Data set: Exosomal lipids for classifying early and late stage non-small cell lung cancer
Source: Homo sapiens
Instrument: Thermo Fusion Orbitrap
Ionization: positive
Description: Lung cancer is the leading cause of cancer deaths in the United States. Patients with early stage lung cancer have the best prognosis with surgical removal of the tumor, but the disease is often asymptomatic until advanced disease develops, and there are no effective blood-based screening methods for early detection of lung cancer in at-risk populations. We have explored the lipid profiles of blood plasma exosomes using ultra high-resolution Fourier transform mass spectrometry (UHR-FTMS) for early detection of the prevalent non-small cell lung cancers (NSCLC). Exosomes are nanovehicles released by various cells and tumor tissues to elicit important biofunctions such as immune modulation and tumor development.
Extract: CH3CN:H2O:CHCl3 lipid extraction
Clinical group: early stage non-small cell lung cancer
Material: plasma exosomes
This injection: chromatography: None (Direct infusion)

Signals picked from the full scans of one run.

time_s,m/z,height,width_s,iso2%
345,785.588,3.0e6,231,-
345,881.757,4.0e5,129,-
345,290.296,2.0e5,145,-
345,301.329,1.9e5,86,-
345,523.359,1.7e5,113,-
345,473.286,1.7e5,59,-
345,396.332,1.6e5,140,-
345,296.295,1.5e5,102,-
355,815.699,3.5e5,38,-
355,801.552,2.1e5,301,-
355,242.248,1.5e5,54,-
355,491.409,1.4e5,48,-
355,922.786,1.4e5,81,-
361,666.659,1.9e5,145,-
361,417.369,1.7e5,156,-
361,854.729,1.7e5,81,-
361,643.417,1.7e5,118,-
361,482.324,1.6e5,113,-
366,430.914,2.0e5,27,-
366,280.097,1.3e5,113,-
377,173.449,3.3e5,161,-
382,239.091,2.7e5,242,-
382,474.233,1.8e5,140,-
388,850.786,5.2e5,91,-
388,1291.203,1.8e5,151,-
388,774.601,1.8e5,129,-
388,904.833,1.5e5,48,-
393,566.570,1.9e5,161,-
393,882.568,1.6e5,156,-
393,1323.177,1.6e5,108,-
393,312.290,1.5e5,108,-
393,670.650,1.5e5,129,-
398,580.494,1.6e5,59,-
404,657.593,1.8e5,102,-
404,607.549,1.7e5,102,-
409,881.756,3.7e5,59,-
409,251.164,2.4e5,161,-
409,486.362,2.1e5,280,-
409,329.243,1.7e5,43,-
409,252.159,1.6e5,65,-
